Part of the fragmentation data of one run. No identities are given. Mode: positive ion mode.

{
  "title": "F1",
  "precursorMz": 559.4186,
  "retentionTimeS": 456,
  "x": [559.4184, 557.4129, 556.4333, 529.3779, 521.3782, 453.7124, 440.2860, 393.1817, 317.2145, 301.2119],
  "I": [100, 13, 4, 6, 4, 4, 7, 6, 4, 3]
}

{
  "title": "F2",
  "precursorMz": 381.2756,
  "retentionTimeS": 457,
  "x": [379.3118, 377.2370, 371.2817, 365.2868, 323.0252, 191.0999],
  "I": [100, 30, 40, 45, 14, 60]
}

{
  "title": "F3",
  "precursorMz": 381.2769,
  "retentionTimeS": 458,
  "x": [381.2755, 379.3145, 361.1555, 249.2227, 241.2109, 241.1387, 222.8528, 212.0664],
  "I": [100, 6, 4, 3, 3, 2, 2, 2]
}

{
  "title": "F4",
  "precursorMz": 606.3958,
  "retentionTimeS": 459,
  "x": [606.3943, 604.4229, 603.9146, 603.4413, 603.3906, 595.4112, 377.2143, 177.1100, 133.0885, 89.0622],
  "I": [100, 7, 13, 4, 2, 5, 2, 3, 3, 2]
}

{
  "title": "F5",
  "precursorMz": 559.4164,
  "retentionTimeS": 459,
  "x": [559.4163, 494.9964, 463.4020, 395.2290, 373.1053, 350.2306, 313.3042, 286.2845, 221.1370, 133.0860],
  "I": [100, 5, 8, 5, 7, 5, 5, 5, 7, 6]
}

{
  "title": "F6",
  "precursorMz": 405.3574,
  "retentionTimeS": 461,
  "x": [309.2773, 285.2856, 283.2653, 266.1632, 227.2389, 217.1251, 191.1254, 179.1269, 133.0873, 85.0987],
  "I": [46, 78, 33, 35, 53, 31, 51, 48, 35, 100]
}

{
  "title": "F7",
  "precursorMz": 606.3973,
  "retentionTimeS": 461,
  "x": [606.3969, 603.9124, 591.4428, 530.4116, 529.4129, 516.8480, 417.2941, 339.2164, 221.0305, 166.0929],
  "I": [100, 20, 18, 18, 20, 18, 21, 16, 16, 19]
}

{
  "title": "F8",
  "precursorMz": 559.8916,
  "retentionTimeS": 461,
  "x": [559.8893, 551.3867, 377.2160, 357.3386, 344.2554, 177.1120, 166.0880, 161.1187, 133.0838, 97.1061],
  "I": [100, 37, 49, 33, 34, 35, 42, 32, 51, 49]
}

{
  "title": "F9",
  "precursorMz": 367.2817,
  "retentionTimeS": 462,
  "x": [367.2766, 365.2691, 365.1373, 214.0930, 119.0852],
  "I": [100, 20, 26, 25, 25]
}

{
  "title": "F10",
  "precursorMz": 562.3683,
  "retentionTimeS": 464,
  "x": [562.3708, 559.3606, 555.3270, 493.3092, 449.0466, 421.3041, 383.1270, 309.2839, 309.2531, 302.2078],
  "I": [32, 31, 31, 32, 30, 51, 32, 100, 38, 31]
}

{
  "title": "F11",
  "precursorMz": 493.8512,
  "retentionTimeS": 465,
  "x": [485.8343, 485.3412, 397.3327, 377.2118, 373.2062, 333.1890, 188.1013, 177.1119, 133.0850, 89.0579],
  "I": [56, 89, 100, 56, 68, 78, 52, 94, 100, 64]
}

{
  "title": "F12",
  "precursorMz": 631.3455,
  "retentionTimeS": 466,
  "x": [631.3455, 629.4587, 605.7153, 569.3195, 511.3927, 506.3321, 450.3257, 441.3487, 249.1698, 117.0925],
  "I": [100, 6, 7, 5, 13, 4, 4, 6, 4, 4]
}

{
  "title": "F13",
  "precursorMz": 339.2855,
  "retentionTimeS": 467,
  "x": [339.2895, 337.1069, 321.9055, 287.1313, 286.1374, 284.2730, 272.9727, 256.1657, 197.0446],
  "I": [100, 9, 5, 2, 2, 1, 4, 4, 3]
}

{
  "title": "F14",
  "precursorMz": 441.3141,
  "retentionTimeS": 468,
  "x": [439.3366, 377.2108, 373.2321, 367.2014, 169.0992, 166.0856, 134.0936, 133.0859, 111.1145, 89.0588],
  "I": [27, 28, 30, 30, 27, 33, 27, 33, 28, 100]
}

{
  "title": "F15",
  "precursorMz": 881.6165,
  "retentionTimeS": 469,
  "x": [881.6164, 879.6400, 878.6804, 877.7305, 877.6581, 877.5517, 467.3799, 253.2072, 206.1308, 143.1115],
  "I": [100, 1, 2, 1, 4, 1, 1, 1, 1, 1]
}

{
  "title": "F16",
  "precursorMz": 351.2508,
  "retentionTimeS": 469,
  "x": [351.2516, 349.1795, 334.1794, 332.3098, 296.2008, 99.1200],
  "I": [100, 5, 7, 5, 6, 4]
}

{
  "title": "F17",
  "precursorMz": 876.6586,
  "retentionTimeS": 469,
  "x": [876.6512, 794.5876, 779.5679, 777.1140, 655.4489, 465.3362, 341.1274, 207.0233, 175.1274, 133.0862],
  "I": [100, 17, 25, 14, 19, 14, 20, 15, 16, 57]
}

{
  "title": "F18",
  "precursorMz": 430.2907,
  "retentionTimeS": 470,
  "x": [430.2930, 393.7993, 384.3377, 322.2446, 321.9375, 313.3151, 291.2181, 203.1920, 195.1470, 125.1386],
  "I": [100, 23, 25, 29, 17, 23, 22, 21, 21, 32]
}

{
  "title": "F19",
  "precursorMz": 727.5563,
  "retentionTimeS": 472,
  "x": [727.5596, 669.4075, 503.3038, 349.2360, 322.0677, 265.1588, 233.1725, 178.1115, 161.1163, 89.0577],
  "I": [100, 27, 26, 22, 22, 29, 23, 42, 32, 38]
}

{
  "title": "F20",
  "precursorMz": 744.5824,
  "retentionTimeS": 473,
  "x": [744.5880, 727.5717, 727.5431, 678.3534, 602.3677, 601.3336, 504.3179, 503.3235, 113.0597, 111.0824],
  "I": [100, 9, 8, 8, 6, 7, 6, 6, 6, 7]
}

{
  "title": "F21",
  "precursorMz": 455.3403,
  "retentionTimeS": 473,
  "x": [455.3387, 453.3293, 452.3159, 377.3129, 359.1944, 339.3289, 273.1194, 233.1461, 205.2036, 81.0691],
  "I": [100, 13, 18, 12, 12, 14, 14, 17, 21, 12]
}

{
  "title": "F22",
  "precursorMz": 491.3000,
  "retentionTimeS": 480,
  "x": [491.2995, 488.3905, 471.8217, 465.8274, 413.3533, 412.3480, 411.3434, 393.3419, 198.9653, 105.0683],
  "I": [3, 7, 4, 4, 14, 29, 100, 5, 5, 5]
}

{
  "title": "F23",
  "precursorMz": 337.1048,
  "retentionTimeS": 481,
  "x": [337.1034, 303.3047, 298.8766, 234.1598, 227.1375, 221.1200, 197.1089, 167.0373, 162.9072, 157.1697],
  "I": [100, 10, 10, 10, 12, 9, 11, 5, 3, 11]
}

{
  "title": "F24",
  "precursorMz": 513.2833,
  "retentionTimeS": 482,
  "x": [513.2841, 480.2741, 453.3627, 452.3540, 395.3580, 393.3318, 321.2410, 203.1788, 191.1862, 142.9380],
  "I": [100, 3, 3, 3, 3, 23, 3, 3, 3, 8]
}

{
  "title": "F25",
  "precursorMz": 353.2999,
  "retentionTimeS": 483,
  "x": [353.3015, 333.2992, 331.3020, 293.8690, 222.1760, 218.9188, 216.0168, 200.8603, 188.8640],
  "I": [100, 6, 29, 10, 3, 8, 22, 11, 14]
}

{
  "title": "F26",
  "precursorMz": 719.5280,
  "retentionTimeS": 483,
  "x": [719.5269, 717.6066, 717.5237, 634.0427, 503.2210, 456.3577, 418.3206, 311.2874, 177.1099, 135.1115],
  "I": [100, 8, 7, 7, 7, 7, 6, 11, 8, 8]
}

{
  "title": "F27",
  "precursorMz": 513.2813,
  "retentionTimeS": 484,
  "x": [513.2860, 511.3781, 511.2251, 394.3463, 393.3391, 346.7969, 307.1849, 233.0605, 142.9457, 133.0818],
  "I": [100, 10, 5, 9, 24, 5, 4, 5, 8, 5]
}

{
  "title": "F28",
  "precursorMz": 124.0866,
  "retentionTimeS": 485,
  "x": [124.0868, 124.0442],
  "I": [100, 10]
}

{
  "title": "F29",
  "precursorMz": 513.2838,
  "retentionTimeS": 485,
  "x": [513.2837, 511.4007, 412.9257, 393.3353, 322.8711, 221.1404, 142.9391, 137.1392, 111.1153, 95.0884],
  "I": [100, 17, 5, 16, 4, 6, 8, 4, 5, 5]
}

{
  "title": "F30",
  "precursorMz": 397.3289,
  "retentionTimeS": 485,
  "x": [397.3289, 395.3061, 338.1989, 338.1003, 313.3448, 232.0632, 117.0030],
  "I": [100, 16, 19, 15, 12, 13, 20]
}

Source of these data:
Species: Homo sapiens
Mass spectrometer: maXis
This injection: method: C18 reverse phase, ESI positive, maXis; clinical group: healthy; extract: ethanol-water 1:1; material: facial skin swab
Title: Shiseido skin samples
MassIVE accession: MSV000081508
